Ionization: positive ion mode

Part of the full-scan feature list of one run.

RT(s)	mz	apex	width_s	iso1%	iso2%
1074	199.988	4.3e1	8	-	-
1074	391.795	3.5e1	4	-	-
1074	153.987	3.0e1	4	-	-
1074	155.974	1.8e1	4	-	-
1074	360.829	1.1e1	4	-	-
1075	156.970	4.3e1	5	-	-
1075	160.969	1.3e1	5	-	-
1075	262.863	4.2e1	6	-	-
1076	420.799	3.7e1	5	-	-
1076	358.821	2.7e1	4	-	-
1076	163.999	2.2e1	7	-	-
1076	131.976	1.9e1	4	-	-
1076	109.024	1.5e1	18	-	-
1076	204.971	1.0e1	4	-	-
1076	127.971	2.2e1	12	-	-
1076	127.457	1.6e1	4	-	-
1077	100.509	2.3e1	3	-	-
1077	273.900	1.4e1	3	-	-
1077	148.472	9.1e0	5	-	-
1077	156.975	5.3e1	3	-	-
1077	201.011	5.2e1	8	-	-
1077	146.979	2.4e1	12	-	-
1078	301.898	2.0e1	8	-	-
1078	127.460	1.7e1	4	-	-
1078	264.883	1.3e1	5	-	-
1078	281.382	1.1e1	4	-	-
1078	171.997	6.5e1	8	-	-
1078	256.905	3.7e1	6	-	-
1078	144.982	2.6e1	3	-	-
1078	597.654	1.9e1	3	-	-
1078	160.979	1.8e1	4	-	-
1079	169.981	6.0e1	9	-	-
1079	494.820	5.0e1	6	-	-
1079	299.913	3.5e1	3	-	-
1079	138.995	2.3e1	9	-	-
1079	124.960	1.1e1	5	-	-
1079	567.711	1.1e1	5	-	-
1079	149.960	5.0e1	9	-	-
1079	156.972	5.0e1	5	-	-
1079	213.896	2.3e1	6	-	-
1080	131.978	2.5e1	2	-	-
1080	125.971	1.2e1	8	-	-
1080	259.894	5.0e1	18	-	-
1080	304.896	4.7e1	7	-	-
1080	263.875	4.2e1	4	-	-
1080	110.521	3.2e1	10	-	-
1080	100.513	1.9e1	4	-	-
1080	136.464	1.7e1	13	-	-
1080	206.432	1.4e1	4	-	-
1080	248.859	9.1e0	4	-	-
1081	332.802	8.1e0	3	-	-
1081	180.995	1.0e1	6	-	-
1081	102.092	1.0e1	5	-	-
1082	597.659	2.0e1	6	-	-
1082	165.994	1.2e1	7	-	-
1082	183.988	2.5e1	4	-	-
1082	103.962	9.1e0	7	-	-
1083	244.877	3.3e1	7	-	-
1083	552.654	8.5e0	4	-	-
1083	149.955	3.0e1	4	-	-
1083	185.920	1.7e1	7	-	-
1084	509.732	3.5e1	13	-	-
1084	595.657	9.1e0	6	-	-
1084	151.956	9.1e0	5	-	-
1084	276.905	3.8e1	10	-	-
1084	238.373	1.8e1	4	-	-
1085	115.970	4.5e1	13	-	-
1085	108.966	1.2e1	10	-	-
1085	214.896	8.1e0	4	-	-
1086	100.511	2.5e1	15	-	-
1086	361.800	2.2e1	4	-	-
1086	285.892	2.0e1	3	-	-
1086	117.963	1.5e1	5	-	-
1086	242.891	1.5e1	3	-	-
1086	300.908	1.4e1	6	-	-
1086	334.880	1.0e1	4	-	-
1086	275.899	3.9e1	8	-	-
1086	304.898	3.6e1	6	-	-
1086	156.968	2.2e1	6	-	-
1086	398.765	8.8e0	5	-	-
1087	147.970	3.0e1	5	-	-
1087	127.458	1.8e1	3	-	-
1087	299.904	1.1e1	3	-	-
1087	478.733	1.1e1	3	-	-
1087	181.005	8.1e0	3	-	-
1088	303.896	3.5e1	4	-	-
1088	288.895	2.0e1	4	-	-
1088	406.795	1.8e1	4	-	-
1088	318.801	3.3e1	8	-	-
1088	365.783	1.1e1	5	-	-
1089	552.661	1.0e1	3	-	-
1089	238.370	1.6e1	6	-	-
1089	435.730	1.3e1	5	-	-
1089	151.953	8.1e0	5	-	-
1090	412.775	1.1e1	6	-	-
1090	136.465	1.0e1	4	-	-
1090	156.972	2.1e1	5	-	-
1091	242.896	1.4e1	4	-	-
1091	451.788	1.0e1	4	-	-
1091	183.984	1.3e1	5	-	-
1091	158.014	1.0e1	4	-	-
1092	453.796	3.1e1	3	-	-
1092	230.881	1.7e1	3	-	-
1092	115.972	5.3e1	6	-	-
1093	263.872	5.0e1	16	-	-
1093	144.987	1.3e1	7	-	-
1093	304.899	2.6e1	4	-	-
1094	318.798	2.1e1	3	-	-
1094	241.888	2.3e1	8	-	-
1094	131.931	1.3e1	5	-	-
1094	139.023	1.0e1	5	-	-
1094	185.915	8.1e0	6	-	-
1095	406.797	1.7e1	3	-	-
1095	271.901	8.1e0	4	-	-
1095	293.864	8.1e0	4	-	-
1095	235.876	1.5e1	8	-	-
1096	512.833	1.3e1	4	-	-
1096	143.965	4.3e1	27	-	-
1096	244.873	1.8e1	6	-	-
1096	108.964	1.3e1	11	-	-
1097	111.977	4.8e1	4	-	-
1097	303.895	2.8e1	7	-	-
1097	184.985	1.5e1	5	-	-
1097	149.954	1.2e1	3	-	-
1097	408.794	4.9e1	10	-	-
1097	101.964	8.1e0	4	-	-
1098	100.935	1.1e1	9	-	-
1098	100.513	1.4e1	5	-	-
1098	305.904	1.4e1	12	-	-
1100	156.965	1.1e1	4	-	-
1100	158.011	8.9e0	6	-	-
1102	142.964	5.4e1	5	-	-
1102	126.971	1.8e1	5	-	-
1103	111.020	1.5e1	3	-	-
1103	244.878	1.0e1	5	-	-
1104	185.991	1.2e1	4	-	-
1104	112.020	9.1e0	6	-	-
1105	100.933	1.3e1	4	-	-
1106	139.967	5.6e1	6	-	-
1106	137.973	1.5e1	4	-	-
1106	258.894	6.2e1	6	-	-
1106	117.939	4.4e1	23	-	-
1106	102.093	1.2e1	5	-	-
1107	146.951	2.3e1	4	-	-
1108	142.966	4.5e1	21	-	-
1109	262.865	1.0e1	3	-	-
1110	143.962	5.0e1	7	-	-
1110	112.963	1.9e1	12	-	-
1111	100.934	2.2e1	6	-	-
1112	408.798	2.2e1	6	-	-
1112	137.965	1.2e1	4	-	-
1112	235.879	1.4e1	7	-	-
1113	107.955	1.4e1	4	-	-
1114	139.966	3.4e1	5	-	-
1115	100.938	2.2e1	10	-	-
1116	408.790	2.6e1	3	-	-
1117	143.963	4.1e1	12	-	-
1117	115.975	1.5e1	3	-	-
1117	163.947	1.4e1	14	-	-
1117	146.942	2.6e1	6	-	-
1118	258.895	4.6e1	5	-	-
1118	186.963	3.3e1	17	-	-
1118	154.967	1.2e1	4	-	-
1120	145.936	4.9e1	6	-	-
1120	193.921	1.1e1	3	-	-
1121	117.936	4.2e1	5	-	-
1121	409.789	8.1e0	4	-	-
1122	139.967	3.1e1	11	-	-
1122	258.891	2.8e1	6	-	-
1122	112.960	1.3e1	3	-	-
1123	154.968	1.2e1	7	-	-
1123	146.944	3.1e1	10	-	-
1124	117.941	5.4e1	4	-	-
1124	102.095	1.4e1	13	-	-
1126	101.971	8.4e0	5	-	-
1126	114.968	1.4e1	12	-	-
1126	116.955	1.0e1	3	-	-
1126	512.842	9.1e0	2	-	-
1127	139.971	2.8e1	16	-	-
1127	100.934	2.6e1	21	-	-
1127	111.968	8.1e0	4	-	-
1128	263.869	1.9e1	3	-	-
1129	139.028	8.1e0	3	-	-
1129	111.028	9.1e0	5	-	-
1129	140.961	8.1e0	3	-	-
1130	107.956	3.0e1	7	-	-
1130	144.959	1.0e1	3	-	-
1130	137.963	8.1e0	3	-	-
1131	130.969	3.5e1	10	-	-
1131	146.946	3.1e1	6	-	-
1132	143.963	4.1e1	7	-	-
1132	408.802	1.5e1	4	-	-
1132	453.803	1.0e1	5	-	-
1132	145.933	4.8e1	7	-	-
1133	139.025	8.1e0	4	-	-
1133	159.974	1.8e1	13	-	-
1134	154.973	8.9e0	3	-	-
1136	145.936	4.6e1	5	-	-
1136	126.971	8.1e0	4	-	-
1138	100.938	1.7e1	5	-	-
